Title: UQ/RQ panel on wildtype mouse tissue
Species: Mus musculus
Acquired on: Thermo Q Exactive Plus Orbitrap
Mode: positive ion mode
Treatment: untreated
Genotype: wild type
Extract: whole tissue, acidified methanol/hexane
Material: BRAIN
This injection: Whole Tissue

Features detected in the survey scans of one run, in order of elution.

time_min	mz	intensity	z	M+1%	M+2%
1.61	876.507	3.7e4	-	-	-
1.61	809.607	2.9e4	-	-	-
1.61	807.588	5.4e4	-	-	-
1.61	721.561	4.4e4	-	-	-
1.61	742.549	3.2e4	-	-	-
1.61	845.528	2.7e4	-	-	-
1.61	809.590	2.4e4	-	-	-
1.62	817.703	3.6e4	-	-	-
1.62	811.622	3.9e4	-	-	-
1.62	858.511	3.6e4	-	-	-
1.62	859.536	3.3e4	-	-	-
1.62	866.476	2.6e4	-	-	-
1.62	738.549	3.9e4	-	-	-
1.62	874.491	2.2e4	-	-	-
1.62	742.542	4.3e4	-	-	-
1.62	862.518	3.4e4	-	-	-
1.62	657.205	2.2e4	-	-	-
1.63	911.558	4.6e4	-	-	-
1.63	763.605	2.8e4	-	-	-
1.63	846.517	2.5e4	-	-	-
1.63	762.613	8.1e4	-	-	-
1.64	612.539	3.2e4	-	-	-
1.64	829.510	2.5e4	-	-	-
1.64	736.575	2.3e4	-	-	-
1.64	821.522	3.1e4	-	-	-
1.64	833.482	2.3e4	-	-	-
1.64	702.741	2.4e4	-	-	-
1.65	831.562	3.8e4	-	-	-
1.65	866.479	2.6e4	-	-	-
1.65	877.510	2.5e4	-	-	-
1.65	617.182	7.1e4	-	-	-
1.65	828.505	3.8e4	-	-	-
1.65	820.524	5.0e4	-	-	-
1.65	759.578	3.4e4	-	-	-
1.66	833.487	2.3e4	-	-	-
1.67	863.526	2.2e4	-	-	-
1.67	876.498	4.1e4	-	-	-
1.67	828.511	4.1e4	-	-	-
1.67	910.559	4.7e4	-	-	-
1.67	925.508	2.2e4	-	-	-
1.67	805.562	3.8e4	-	-	-
1.67	783.573	3.8e4	-	-	-
1.68	831.584	4.1e4	-	-	-
1.68	708.508	3.0e4	-	-	-
1.68	874.478	2.3e4	-	-	-
1.68	828.498	4.7e4	-	-	-
1.68	765.527	4.4e4	-	-	-
1.68	797.569	3.4e4	-	-	-
1.68	878.587	3.7e4	-	-	-
1.68	859.527	3.4e4	-	-	-
1.68	808.601	5.9e4	-	-	-
1.69	816.689	6.7e4	-	-	-
1.69	702.799	3.2e4	-	-	-
1.69	881.506	4.2e4	-	-	-
1.69	803.570	3.7e4	-	-	-
1.69	796.039	2.7e4	-	-	-
1.70	858.505	3.8e4	-	-	-
1.70	721.555	3.6e4	-	-	-
1.70	856.496	2.9e4	-	-	-
1.70	759.561	3.0e4	-	-	-
1.70	768.788	2.4e4	-	-	-
1.71	859.532	3.4e4	-	-	-
1.71	837.528	9.6e4	-	-	-
1.71	862.518	5.5e4	-	-	-
1.71	833.474	3.4e4	-	-	-
1.71	864.525	2.6e4	-	-	-
1.71	860.516	9.2e4	-	-	-
1.71	821.513	4.5e4	-	-	-
1.71	797.554	4.0e4	-	-	-
1.71	721.546	3.9e4	-	-	-
1.71	863.543	2.8e4	-	-	-
1.71	759.028	2.4e4	-	-	-
1.72	846.549	8.3e4	-	-	-
1.72	861.533	6.3e4	-	-	-
1.72	838.516	5.6e4	1	52	-
1.72	847.539	4.2e4	-	-	-
1.72	702.741	4.0e4	-	-	-
1.72	831.559	3.8e4	-	-	-
1.72	783.557	3.7e4	-	-	-
1.72	784.040	3.2e4	-	-	-
1.72	808.491	2.5e4	-	-	-
1.72	825.477	2.2e4	-	-	-
1.72	828.500	5.0e4	1	54	-
1.72	878.555	3.7e4	-	-	-
1.72	776.795	3.0e4	-	-	-
1.72	820.510	7.8e4	-	-	-
1.72	832.480	4.8e4	-	-	-
1.72	785.581	2.3e4	-	-	-
1.73	845.542	7.7e4	-	-	-
1.73	833.462	3.0e4	-	-	-
1.73	772.551	5.5e4	-	-	-
1.73	848.533	2.4e4	-	-	-
1.73	853.518	2.7e4	-	-	-
1.73	878.585	3.6e4	-	-	-
1.74	797.566	3.1e4	-	-	-
1.74	912.550	2.6e4	-	-	-
1.74	855.575	2.2e4	-	-	-
1.74	822.519	3.8e4	-	-	-
1.74	805.570	4.0e4	-	-	-
1.74	833.481	3.1e4	-	-	-
1.75	866.485	2.4e4	-	-	-
1.75	883.535	3.6e4	-	-	-
1.75	856.508	3.3e4	-	-	-
1.75	768.321	2.7e4	-	-	-
1.75	831.583	4.0e4	-	-	-
1.76	783.575	3.8e4	-	-	-
1.76	797.558	3.5e4	-	-	-
1.76	702.741	3.3e4	-	-	-
1.76	828.487	4.5e4	-	-	-
1.76	721.562	3.1e4	-	-	-
1.76	850.490	3.0e4	-	-	-
1.76	822.522	3.8e4	-	-	-
1.77	833.463	3.4e4	-	-	-
1.77	877.506	2.6e4	-	-	-
1.78	772.552	4.9e4	-	-	-
1.78	862.519	3.4e4	-	-	-
1.78	759.573	2.9e4	-	-	-
1.78	856.512	2.7e4	-	-	-
1.79	831.588	5.0e4	-	-	-
1.79	805.559	3.8e4	-	-	-
1.79	777.271	2.5e4	-	-	-
1.79	721.561	3.7e4	-	-	-
1.80	832.501	4.3e4	-	-	-
1.80	868.479	3.8e4	-	-	-
1.80	876.498	3.7e4	-	-	-
1.80	869.469	2.6e4	-	-	-
1.80	809.591	2.5e4	-	-	-
1.80	855.559	2.3e4	-	-	-
1.80	676.523	4.3e4	-	-	-
1.80	859.527	3.0e4	-	-	-
1.80	856.499	3.4e4	-	-	-
1.80	845.528	2.9e4	-	-	-
1.80	759.559	2.4e4	-	-	-
1.81	820.627	3.3e4	-	-	-
1.81	821.525	2.3e4	-	-	-
1.81	831.578	4.5e4	-	-	-
1.81	846.512	2.3e4	1	51	-
1.81	752.333	2.6e4	-	-	-
1.81	808.601	6.2e4	-	-	-
1.81	783.578	3.7e4	-	-	-
1.82	797.559	3.2e4	-	-	-
1.82	765.533	3.8e4	-	-	-
1.82	883.525	2.7e4	-	-	-
1.82	866.469	2.6e4	-	-	-
1.82	778.278	3.0e4	-	-	-
1.83	805.573	3.8e4	-	-	-
1.83	859.539	3.2e4	-	-	-
1.83	765.523	3.3e4	-	-	-
1.83	853.508	3.0e4	-	-	-
1.83	821.512	2.2e4	-	-	-
1.83	811.621	3.8e4	-	-	-
1.83	833.480	3.2e4	-	-	-
1.84	625.513	3.2e4	-	-	-
1.84	738.542	3.1e4	-	-	-
1.84	768.846	2.7e4	-	-	-
1.84	797.566	2.5e4	-	-	-
1.84	928.753	3.4e4	-	-	-
1.84	808.577	5.0e4	-	-	-
1.84	721.567	3.4e4	-	-	-
1.84	831.588	4.6e4	-	-	-
1.84	817.534	3.4e4	-	-	-
1.84	768.322	2.2e4	-	-	-
1.85	862.510	2.9e4	-	-	-
1.85	785.586	2.6e4	-	-	-
1.85	762.614	7.9e4	-	-	-
1.85	829.505	2.4e4	-	-	-
1.85	883.532	3.3e4	-	-	-
1.86	828.503	3.8e4	-	-	-
1.86	844.502	3.0e4	-	-	-
1.86	859.525	3.5e4	-	-	-
1.86	876.513	3.1e4	-	-	-
1.86	850.486	2.7e4	-	-	-
1.86	861.525	3.3e4	-	-	-
1.87	818.593	4.4e4	-	-	-
1.87	844.513	3.2e4	-	-	-
1.87	855.562	2.3e4	-	-	-
1.88	830.559	8.8e4	-	-	-
1.88	741.523	4.6e4	-	-	-
1.88	808.577	5.5e4	-	-	-
1.89	928.775	2.8e4	-	-	-
1.89	877.505	2.3e4	-	-	-
1.89	831.586	4.9e4	-	-	-
1.89	838.511	3.8e4	-	-	-
1.89	777.269	2.4e4	-	-	-
1.89	772.553	4.2e4	-	-	-
1.89	859.529	3.4e4	-	-	-
1.89	892.497	2.3e4	-	-	-
1.90	811.619	4.2e4	-	-	-
1.90	866.461	2.5e4	-	-	-
1.90	882.530	3.9e4	-	-	-
1.90	857.521	2.6e4	-	-	-
1.90	868.492	2.5e4	-	-	-
1.90	837.522	4.5e4	-	-	-
1.91	776.856	5.1e4	-	-	-
1.91	765.518	3.4e4	-	-	-
1.91	768.846	2.8e4	-	-	-
1.91	828.483	4.5e4	-	-	-
1.91	878.558	3.8e4	-	-	-
1.91	868.484	3.1e4	-	-	-
1.91	830.585	9.5e4	-	-	-
1.92	805.564	4.1e4	-	-	-
1.93	833.479	2.4e4	-	-	-
1.93	876.514	3.2e4	-	-	-
1.93	856.506	2.9e4	-	-	-
1.93	776.794	2.9e4	-	-	-
1.94	837.527	5.5e4	-	-	-
1.94	831.562	4.3e4	-	-	-
1.94	808.577	5.8e4	1	41	-
1.94	797.564	2.9e4	-	-	-
1.94	637.551	9.8e4	-	-	-
1.94	818.595	4.0e4	-	-	-
1.95	878.552	3.3e4	-	-	-
1.95	744.277	2.4e4	-	-	-
1.95	868.490	2.9e4	-	-	-
1.96	721.571	3.0e4	-	-	-
1.96	838.529	2.7e4	-	-	-
1.96	765.523	3.6e4	-	-	-
1.96	844.511	3.4e4	-	-	-
1.96	820.513	3.2e4	-	-	-
1.96	928.757	3.9e4	-	-	-
1.96	910.550	3.7e4	-	-	-
1.96	868.480	3.0e4	-	-	-
1.96	832.244	2.3e4	-	-	-
1.96	808.599	6.7e4	-	-	-
1.96	835.506	5.4e4	-	-	-
1.97	883.528	3.1e4	-	-	-
1.97	876.519	3.2e4	-	-	-
1.97	829.503	2.4e4	-	-	-
1.97	878.586	4.2e4	-	-	-
1.98	818.568	3.6e4	1	79	-
1.98	765.531	3.4e4	-	-	-
1.99	741.521	5.0e4	-	-	-
1.99	811.613	4.2e4	-	-	-
1.99	855.567	2.3e4	-	-	-
1.99	772.541	4.8e4	-	-	-
1.99	797.560	2.8e4	-	-	-
2.00	856.506	2.9e4	-	-	-
2.00	866.466	2.3e4	-	-	-
2.00	808.575	5.8e4	-	-	-
2.00	702.800	4.9e4	-	-	-
2.00	776.856	4.6e4	-	-	-
2.00	881.504	4.6e4	-	-	-
2.01	829.502	2.5e4	-	-	-
2.01	838.531	3.1e4	-	-	-
2.02	742.538	3.6e4	1	38	-
2.02	869.478	2.3e4	-	-	-
2.02	797.571	2.4e4	-	-	-
2.02	910.557	3.3e4	-	-	-
2.03	876.525	3.0e4	-	-	-
2.03	638.564	4.2e4	-	-	-
2.03	765.519	3.0e4	-	-	-
2.04	818.593	4.3e4	-	-	-
2.04	809.607	3.7e4	-	-	-
2.04	702.287	4.4e4	-	-	-
2.04	736.574	2.2e4	-	-	-
2.04	765.531	2.8e4	-	-	-
2.05	861.531	2.6e4	-	-	-
2.05	853.515	2.3e4	-	-	-
2.05	752.786	2.8e4	-	-	-
2.06	759.570	2.8e4	-	-	-
2.06	910.548	2.8e4	-	-	-
2.07	702.741	4.0e4	-	-	-
2.07	829.498	2.5e4	-	-	-
2.07	812.628	5.2e4	-	-	-
2.07	860.503	4.0e4	-	-	-
2.07	809.589	2.6e4	-	-	-
2.07	612.540	5.4e4	-	-	-
2.07	838.515	3.1e4	-	-	-
2.07	763.595	2.9e4	-	-	-
2.07	868.491	2.6e4	-	-	-
2.07	902.571	2.5e4	-	-	-
2.07	864.522	2.4e4	-	-	-
2.07	855.562	2.3e4	-	-	-
2.08	928.773	3.9e4	-	-	-
2.08	818.596	4.2e4	-	-	-
2.08	878.554	3.5e4	-	-	-
2.08	752.333	3.0e4	-	-	-
2.09	838.531	2.8e4	-	-	-
2.09	759.563	2.5e4	-	-	-
2.09	832.571	2.5e4	-	-	-
2.09	858.504	2.4e4	-	-	-
2.09	721.571	2.7e4	-	-	-
2.09	765.516	3.1e4	-	-	-
2.10	835.528	4.0e4	-	-	-
2.10	752.841	3.3e4	-	-	-
2.10	818.570	4.0e4	1	60	-
2.10	812.619	5.2e4	-	-	-
2.11	912.564	2.5e4	-	-	-
2.11	900.549	2.4e4	-	-	-
2.11	714.546	3.6e4	-	-	-
2.11	882.514	3.8e4	-	-	-
2.11	797.553	2.6e4	-	-	-
2.11	820.612	5.8e4	-	-	-
2.11	878.586	4.3e4	-	-	-
2.12	856.561	2.5e4	-	-	-
2.12	813.520	6.7e4	-	-	-
2.12	741.518	5.3e4	-	-	-
2.12	928.776	4.9e4	-	-	-
2.12	812.627	7.6e4	-	-	-
2.12	831.584	7.3e4	-	-	-
2.12	809.603	5.3e4	-	-	-
2.12	854.586	4.7e4	-	-	-
2.13	736.577	2.8e4	-	-	-
2.13	879.568	2.5e4	-	-	-
2.13	828.504	4.1e4	-	-	-
2.13	714.553	3.7e4	-	-	-
2.13	819.574	2.4e4	-	-	-
2.13	763.610	4.3e4	-	-	-
2.13	882.527	4.2e4	-	-	-
2.13	721.582	2.9e4	-	-	-
2.13	868.497	2.9e4	-	-	-
2.14	818.595	4.1e4	-	-	-
2.14	759.576	3.8e4	-	-	-
2.14	890.584	2.5e4	-	-	-
2.14	820.500	2.3e4	-	-	-
2.14	784.595	6.2e4	-	-	-
2.14	835.527	4.8e4	-	-	-
2.14	805.573	4.4e4	-	-	-
2.14	742.546	3.5e4	1	49	-
2.14	837.676	2.6e4	-	-	-
2.14	728.831	5.1e4	-	-	-
2.14	817.536	3.2e4	-	-	-
2.14	785.586	2.6e4	-	-	-
2.14	852.515	4.0e4	-	-	-
2.14	821.620	3.2e4	-	-	-
2.15	954.784	2.4e4	-	-	-
2.15	752.277	3.6e4	-	-	-
2.15	832.578	3.3e4	-	-	-
2.15	765.521	3.1e4	-	-	-
2.15	883.530	2.8e4	-	-	-
2.15	613.550	2.6e4	-	-	-
2.15	853.531	2.4e4	-	-	-
2.15	844.521	2.3e4	-	-	-
2.15	721.572	3.3e4	-	-	-
2.15	738.539	2.2e4	-	-	-
2.16	736.573	2.2e4	-	-	-
2.17	852.501	3.9e4	-	-	-
2.17	844.513	2.6e4	-	-	-
2.17	809.591	2.3e4	-	-	-
2.18	876.521	2.6e4	-	-	-
2.18	910.567	2.9e4	-	-	-
2.19	797.555	2.9e4	-	-	-
2.19	868.487	2.2e4	-	-	-
2.19	773.527	3.6e4	-	-	-
2.19	832.577	2.4e4	-	-	-
2.20	837.527	4.9e4	-	-	-
2.20	809.589	2.5e4	-	-	-
2.20	818.589	3.8e4	-	-	-
2.20	805.577	3.5e4	-	-	-
2.20	759.563	3.0e4	-	-	-
2.20	778.279	2.5e4	-	-	-
2.20	881.501	4.6e4	-	-	-
2.20	765.526	3.0e4	-	-	-
2.21	822.525	2.9e4	-	-	-
2.21	835.506	5.1e4	-	-	-
2.21	882.518	3.8e4	-	-	-
2.21	714.547	3.2e4	-	-	-
2.21	728.830	5.6e4	-	-	-
2.21	741.509	3.4e4	-	-	-
2.21	910.552	3.4e4	-	-	-
2.21	928.759	3.3e4	-	-	-
2.22	638.565	4.0e4	-	-	-
2.22	852.498	4.0e4	-	-	-
2.22	928.777	3.7e4	-	-	-
2.22	728.769	4.2e4	-	-	-
2.22	721.578	3.0e4	-	-	-
2.22	832.503	2.4e4	-	-	-
2.23	702.288	4.3e4	-	-	-
2.23	854.586	3.3e4	-	-	-
2.23	876.537	2.8e4	-	-	-
2.23	759.578	2.7e4	-	-	-
2.23	878.555	2.7e4	-	-	-
2.24	841.548	2.4e4	-	-	-
2.24	838.531	3.4e4	-	-	-
2.24	752.785	2.6e4	-	-	-
2.24	838.513	3.4e4	-	-	-
2.25	832.501	2.7e4	-	-	-
2.25	881.503	4.1e4	-	-	-
2.25	638.567	3.0e4	-	-	-
2.25	857.517	2.5e4	-	-	-
2.26	878.557	3.1e4	-	-	-
2.26	721.571	2.4e4	-	-	-
2.26	803.593	3.8e4	-	-	-
2.27	763.596	3.6e4	-	-	-
2.27	856.505	2.4e4	-	-	-
2.27	821.614	2.4e4	-	-	-
2.27	805.581	3.2e4	-	-	-
2.27	928.751	3.1e4	-	-	-
2.27	850.482	2.6e4	-	-	-
2.28	844.514	2.6e4	-	-	-
2.28	763.611	3.3e4	-	-	-
2.28	883.532	2.8e4	-	-	-
2.28	765.530	2.4e4	-	-	-
2.28	797.553	2.5e4	-	-	-
2.29	805.567	4.0e4	-	-	-
2.29	759.572	3.2e4	-	-	-
2.29	736.571	2.3e4	-	-	-
2.29	808.575	5.3e4	-	-	-
2.30	638.562	3.7e4	-	-	-
2.30	844.528	3.2e4	-	-	-
